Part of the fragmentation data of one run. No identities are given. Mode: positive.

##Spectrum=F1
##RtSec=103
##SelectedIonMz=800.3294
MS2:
1) 261.124,3
2) 280.097,100
3) 281.098,7
4) 345.076,10
5) 363.087,5
6) 410.154,11
7) 410.657,4
8) 540.213,22
9) 540.715,18
10) 541.214,8
11) 605.192,4

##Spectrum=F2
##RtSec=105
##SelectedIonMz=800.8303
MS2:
1) 261.123,4
2) 280.097,100
3) 281.099,8
4) 283.106,4
5) 345.076,13
6) 363.086,5
7) 410.154,9
8) 410.656,6
9) 540.212,21
10) 540.714,19
11) 541.210,8
12) 605.191,4

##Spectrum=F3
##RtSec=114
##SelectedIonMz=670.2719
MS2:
1) 261.124,5
2) 280.096,100
3) 281.100,10
4) 410.154,34
5) 410.656,16
6) 540.214,8

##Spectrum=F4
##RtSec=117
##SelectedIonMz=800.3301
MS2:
1) 280.097,100
2) 281.100,7
3) 345.076,3
4) 410.154,9
5) 410.656,3
6) 540.213,21
7) 540.715,14
8) 541.215,5

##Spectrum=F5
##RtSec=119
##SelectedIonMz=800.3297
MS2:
1) 280.097,100
2) 281.100,6
3) 345.075,3
4) 410.155,9
5) 540.213,24
6) 540.715,14
7) 541.215,7

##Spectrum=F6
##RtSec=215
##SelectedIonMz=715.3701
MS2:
1) 84.960,6
2) 249.091,5
3) 264.102,4
4) 267.102,5
5) 285.113,4
6) 295.096,100
7) 296.100,13
8) 313.107,96
9) 314.110,15
10) 331.118,53
11) 332.122,7
12) 505.233,67
13) 506.238,17
14) 523.244,21
15) 524.246,5

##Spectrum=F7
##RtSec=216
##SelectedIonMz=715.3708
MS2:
1) 84.960,3
2) 249.092,5
3) 267.101,5
4) 295.096,100
5) 296.100,14
6) 313.107,96
7) 314.110,11
8) 331.118,50
9) 332.122,6
10) 505.233,69
11) 506.237,18
12) 523.243,19
13) 524.247,6

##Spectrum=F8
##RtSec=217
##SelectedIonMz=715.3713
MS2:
1) 84.960,6
2) 249.091,5
3) 264.102,3
4) 267.101,5
5) 285.112,3
6) 295.096,98
7) 296.099,12
8) 313.107,100
9) 314.110,16
10) 331.117,49
11) 332.121,6
12) 505.233,63
13) 506.236,16
14) 507.240,3
15) 523.244,21
16) 524.246,6

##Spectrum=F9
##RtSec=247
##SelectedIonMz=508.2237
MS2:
1) 245.129,7
2) 264.102,78
3) 265.105,4
4) 267.111,100
5) 268.115,5
6) 301.085,5
7) 386.162,8
8) 386.663,4

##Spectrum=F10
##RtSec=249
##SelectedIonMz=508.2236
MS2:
1) 245.130,6
2) 264.102,75
3) 265.104,4
4) 267.111,100
5) 268.113,5
6) 283.075,5
7) 386.162,10

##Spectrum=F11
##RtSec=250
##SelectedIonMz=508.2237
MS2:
1) 245.128,7
2) 264.102,67
3) 265.104,7
4) 267.111,100
5) 268.114,6
6) 283.073,3
7) 301.087,3
8) 386.162,6

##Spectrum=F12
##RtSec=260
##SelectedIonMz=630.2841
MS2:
1) 245.128,4
2) 264.102,100
3) 265.104,7
4) 347.107,7
5) 386.162,33
6) 386.663,15
7) 387.166,3

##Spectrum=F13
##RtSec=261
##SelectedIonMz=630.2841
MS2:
1) 245.127,4
2) 264.102,100
3) 265.105,7
4) 347.106,6
5) 386.162,25
6) 386.664,13
7) 387.165,3
8) 508.223,3

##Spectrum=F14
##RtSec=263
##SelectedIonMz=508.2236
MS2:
1) 245.129,7
2) 264.101,68
3) 265.105,4
4) 267.110,100
5) 268.113,5
6) 301.089,3
7) 386.162,6
8) 386.664,3

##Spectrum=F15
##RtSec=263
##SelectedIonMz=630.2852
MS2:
1) 245.130,3
2) 264.102,100
3) 265.104,6
4) 347.105,7
5) 386.163,24
6) 386.664,10

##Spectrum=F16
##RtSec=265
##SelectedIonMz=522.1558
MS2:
1) 199.025,11
2) 213.003,3
3) 227.020,13
4) 245.130,7
5) 245.985,4
6) 261.007,100
7) 262.009,10
8) 263.004,9
9) 278.033,3

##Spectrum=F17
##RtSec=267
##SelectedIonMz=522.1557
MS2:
1) 199.024,12
2) 211.996,5
3) 227.019,16
4) 245.128,10
5) 245.984,5
6) 261.007,100
7) 262.009,10
8) 263.003,8
9) 278.033,3

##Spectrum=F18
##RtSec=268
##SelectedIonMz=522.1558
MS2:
1) 199.025,14
2) 227.020,15
3) 245.128,10
4) 245.985,6
5) 261.008,100
6) 262.009,12
7) 263.004,7

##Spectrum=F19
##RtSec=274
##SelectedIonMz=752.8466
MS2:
1) 264.101,100
2) 265.104,6
3) 386.162,13
4) 386.663,7
5) 508.222,17
6) 508.723,10
7) 509.223,4

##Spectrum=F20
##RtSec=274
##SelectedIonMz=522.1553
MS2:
1) 199.024,15
2) 211.995,5
3) 227.019,16
4) 245.984,5
5) 261.007,100
6) 262.010,12
7) 263.003,9

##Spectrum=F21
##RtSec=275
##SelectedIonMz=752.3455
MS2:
1) 264.101,100
2) 265.104,6
3) 386.162,14
4) 386.664,7
5) 508.222,14
6) 508.724,10
7) 509.226,4

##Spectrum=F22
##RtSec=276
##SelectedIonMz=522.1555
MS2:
1) 199.024,13
2) 211.996,4
3) 227.020,14
4) 245.984,4
5) 261.007,100
6) 262.010,12
7) 263.003,8

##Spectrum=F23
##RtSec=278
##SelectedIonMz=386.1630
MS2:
1) 70.065,6
2) 120.081,11
3) 217.136,4
4) 228.082,6
5) 245.128,10
6) 264.101,100
7) 265.103,6
8) 283.075,18
9) 301.085,14
10) 319.097,6
11) 345.054,6

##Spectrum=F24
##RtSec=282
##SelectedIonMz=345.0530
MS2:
1) 95.024,4
2) 139.084,10
3) 171.029,4
4) 196.094,4
5) 199.025,41
6) 211.996,25
7) 213.002,4
8) 227.020,25
9) 245.985,18
10) 261.007,100
11) 299.048,10
12) 317.058,10
13) 345.055,7

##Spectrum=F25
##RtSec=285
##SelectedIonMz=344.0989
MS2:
1) 95.024,21
2) 106.999,26
3) 139.084,44
4) 261.006,43
5) 299.046,22
6) 317.059,37
7) 344.098,100

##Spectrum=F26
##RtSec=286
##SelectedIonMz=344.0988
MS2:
1) 95.024,19
2) 106.998,11
3) 139.084,32
4) 182.040,11
5) 191.045,13
6) 199.022,12
7) 261.006,25
8) 299.048,16
9) 317.059,11
10) 335.094,16
11) 344.098,100

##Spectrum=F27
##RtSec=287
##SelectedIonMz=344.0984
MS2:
1) 95.024,7
2) 106.999,10
3) 135.019,7
4) 139.085,19
5) 182.039,9
6) 191.046,11
7) 195.063,8
8) 196.094,6
9) 261.007,17
10) 335.094,20
11) 344.099,100

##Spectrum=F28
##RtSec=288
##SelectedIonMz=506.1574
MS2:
1) 191.044,4
2) 195.062,9
3) 240.087,15
4) 261.005,4
5) 270.062,5
6) 279.067,12
7) 307.060,4
8) 307.115,19
9) 335.094,12
10) 344.099,100
11) 345.062,5
12) 345.097,25
13) 363.071,5
14) 506.158,6

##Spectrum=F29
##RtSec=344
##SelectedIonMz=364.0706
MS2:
1) 171.029,5
2) 199.024,34
3) 200.027,5
4) 211.996,21
5) 213.002,5
6) 227.020,23
7) 245.984,15
8) 261.007,100
9) 262.010,14
10) 263.003,10

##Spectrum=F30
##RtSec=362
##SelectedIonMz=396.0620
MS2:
1) 136.062,100
2) 137.064,5
3) 199.025,17
4) 211.995,10
5) 213.003,4
6) 227.019,8
7) 245.983,7
8) 261.007,38
9) 262.009,6
10) 286.022,3
11) 376.036,3
12) 394.048,5
13) 396.057,4

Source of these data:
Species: Burkholderia
Instrument: impact
Preparation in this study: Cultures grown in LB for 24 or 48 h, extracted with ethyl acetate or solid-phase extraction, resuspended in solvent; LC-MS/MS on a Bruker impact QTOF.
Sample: extract: ethyl acetate; genotype: hmgA variant; medium: LB; strain: Burkholderia cenocepacia K56-2
Data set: Burkholderia trimethoprim LB
Tags: Burkholderia, Trimethoprim
Repository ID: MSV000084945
